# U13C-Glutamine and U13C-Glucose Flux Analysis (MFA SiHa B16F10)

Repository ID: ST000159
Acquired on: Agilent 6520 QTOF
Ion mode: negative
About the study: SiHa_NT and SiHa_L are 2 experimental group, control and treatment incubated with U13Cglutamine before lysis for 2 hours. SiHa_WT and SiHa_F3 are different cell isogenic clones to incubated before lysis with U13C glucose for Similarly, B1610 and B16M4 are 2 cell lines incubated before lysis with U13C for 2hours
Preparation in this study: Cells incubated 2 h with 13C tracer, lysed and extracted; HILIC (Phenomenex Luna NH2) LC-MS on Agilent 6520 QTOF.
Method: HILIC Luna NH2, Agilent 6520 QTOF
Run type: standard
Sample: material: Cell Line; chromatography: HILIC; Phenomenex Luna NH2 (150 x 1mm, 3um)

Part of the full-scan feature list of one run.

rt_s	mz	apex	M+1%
1075	271.099	1.2e3	-
1075	533.813	8.3e2	-
1075	490.797	7.8e2	-
1075	958.972	7.4e2	-
1076	318.148	9.6e2	-
1076	358.880	8.8e2	-
1076	477.294	8.7e2	-
1076	457.834	8.5e2	-
1076	643.361	8.2e2	-
1077	257.926	1.1e3	-
1077	208.072	9.2e2	-
1078	519.329	1.0e3	-
1079	406.245	1.0e3	-
1079	235.182	7.7e2	-
1080	73.030	9.8e2	-
1080	460.303	7.7e2	-
1081	259.924	1.0e3	-
1081	490.307	7.7e2	-
1082	85.030	1.8e3	-
1082	489.295	7.3e2	-
1082	259.019	7.3e2	-
1083	150.934	1.5e3	-
1084	489.288	8.1e2	-
1084	112.013	8.1e2	-
1085	213.001	1.1e3	-
1085	208.071	9.9e2	-
1085	691.978	9.9e2	-
1085	363.203	7.6e2	-
1085	194.032	7.4e2	-
1085	254.909	7.2e2	-
1086	374.972	1.7e3	-
1087	285.097	1.2e3	-
1087	261.127	1.0e3	-
1088	199.004	9.6e2	-
1089	361.191	9.9e2	-
1089	253.023	9.1e2	-
1089	502.927	8.2e2	-
1090	439.877	8.4e2	-
1090	134.046	7.6e2	-
1091	255.235	1.1e3	-
1091	780.023	7.2e2	-
1092	257.925	1.3e3	-
1092	445.291	8.5e2	-
1092	235.111	8.5e2	-
1092	120.035	8.1e2	-
1093	208.073	8.4e2	-
1094	143.107	1.3e3	-
1094	310.007	1.0e3	-
1094	211.076	9.2e2	-
1094	146.028	7.3e2	-
1095	436.967	1.3e3	-
1096	361.187	1.1e3	-
1096	417.264	8.4e2	-
1096	347.211	7.9e2	-
1096	312.985	7.5e2	-
1098	439.874	1.0e3	-
1098	261.130	8.2e2	-
1098	283.263	8.1e2	-
1098	285.043	7.5e2	-
1099	473.847	1.6e3	-
1099	196.982	1.2e3	-
1099	579.816	8.5e2	-
1099	155.061	7.8e2	-
1100	514.933	7.4e2	-
1101	260.921	9.4e2	-
1102	446.915	7.6e2	-
1103	96.970	9.5e2	-
1103	198.952	9.4e2	-
1104	496.895	1.8e3	-
1104	370.979	1.5e3	-
1104	228.944	1.1e3	-
1104	463.278	9.7e2	-
1104	517.849	9.7e2	-
1105	176.975	9.4e2	-
1105	418.245	7.6e2	-
1106	186.975	1.4e3	-
1106	443.919	1.3e3	-
1106	227.942	1.2e3	-
1106	353.857	1.0e3	-
1106	120.039	8.0e2	-
1107	287.962	1.7e3	-
1107	318.887	1.2e3	-
1107	289.960	1.1e3	-
1107	478.875	9.8e2	-
1108	348.919	1.1e3	-
1108	271.097	9.8e2	-
1108	310.984	9.1e2	-
1108	574.874	7.4e2	-
1109	255.233	1.2e3	-
1110	117.017	8.2e2	-
1111	134.971	1.2e3	-
1111	419.917	1.1e3	-
1111	420.913	7.6e2	-
1111	497.897	7.5e2	-
1112	390.251	1.4e3	-
1112	407.273	1.0e3	-
1112	235.180	8.3e2	-
1113	434.290	1.2e3	-
1113	177.037	9.7e2	-
1114	264.007	1.5e3	-
1114	210.928	1.1e3	-
1114	285.098	1.1e3	-
1114	594.773	9.5e2	-
1114	198.956	8.9e2	-
1114	254.906	8.2e2	-
1114	171.138	7.5e2	-
1115	533.808	1.3e3	-
1115	406.243	9.7e2	-
1115	193.053	9.2e2	-
1115	431.830	8.6e2	-
1115	391.239	8.0e2	-
1116	428.837	1.6e3	-
1116	255.235	1.0e3	-
1116	271.100	9.2e2	-
1116	339.897	8.0e2	-
1118	435.278	1.4e3	-
1118	143.108	1.0e3	-
1118	146.031	8.8e2	-
1118	235.178	8.3e2	-
1118	462.285	8.0e2	-
1118	364.892	7.9e2	-
1118	363.208	7.5e2	-
1118	691.971	7.2e2	-
1118	261.130	7.2e2	-
1119	270.890	1.4e3	-
1119	438.962	8.9e2	-
1119	364.889	7.5e2	-
1119	356.993	7.4e2	-
1119	358.880	7.3e2	-
1120	552.819	1.6e3	-
1120	214.918	1.4e3	-
1120	458.833	1.1e3	-
1120	437.968	8.1e2	-
1120	487.284	7.3e2	-
1121	372.865	1.3e3	-
1121	265.004	1.2e3	-
1121	210.930	1.2e3	-
1121	491.301	8.8e2	-
1121	259.022	8.1e2	-
1121	476.308	7.7e2	-
1122	275.106	1.3e3	-
1122	455.833	1.3e3	-
1122	580.818	9.0e2	-
1122	432.834	7.8e2	-
1123	554.817	8.3e2	-
1123	254.959	7.3e2	-
1124	594.779	1.3e3	54
1124	448.269	1.2e3	-
1125	261.126	9.0e2	-
1126	157.123	1.1e3	-
1126	372.967	1.0e3	-
1126	318.145	8.9e2	-
1127	192.068	1.4e3	-
1128	285.099	1.2e3	-
1128	146.028	8.7e2	-
1129	380.905	1.1e3	-
1129	260.921	1.0e3	-
1129	361.192	9.3e2	40
1129	196.990	8.3e2	-
1130	382.897	1.2e3	-
1130	489.293	8.9e2	-
1131	477.289	7.9e2	-
1131	499.842	7.6e2	-
1132	419.009	1.1e3	-
1132	434.297	1.1e3	-
1132	211.077	9.6e2	-
1132	178.890	7.7e2	-
1132	445.289	7.6e2	-
1133	460.871	9.2e2	-
1133	423.276	8.7e2	-
1134	607.381	1.1e3	-
1134	460.288	7.7e2	-
1134	581.973	7.4e2	-
1135	473.289	1.5e3	-
1135	168.966	8.2e2	-
1135	448.999	7.7e2	-
1136	324.928	1.5e3	-
1136	138.936	1.2e3	-
1136	463.276	8.6e2	-
1137	261.130	9.3e2	-
1137	556.859	9.3e2	-
1138	354.853	1.2e3	-
1138	372.971	1.1e3	-
1138	245.957	9.6e2	-
1138	158.930	8.2e2	-
1139	217.101	8.5e2	-
1139	1030.011	7.6e2	-
1140	192.068	1.6e3	-
1140	312.896	1.6e3	-
1140	294.993	1.1e3	-
1140	177.037	9.2e2	-
1141	406.249	9.3e2	-
1141	407.271	8.2e2	-
1142	312.985	7.7e2	-
1142	643.364	7.5e2	-
1142	334.146	7.3e2	-
1143	459.307	1.5e3	-
1143	463.282	9.5e2	-
1143	235.181	8.9e2	-
1143	596.817	8.3e2	-
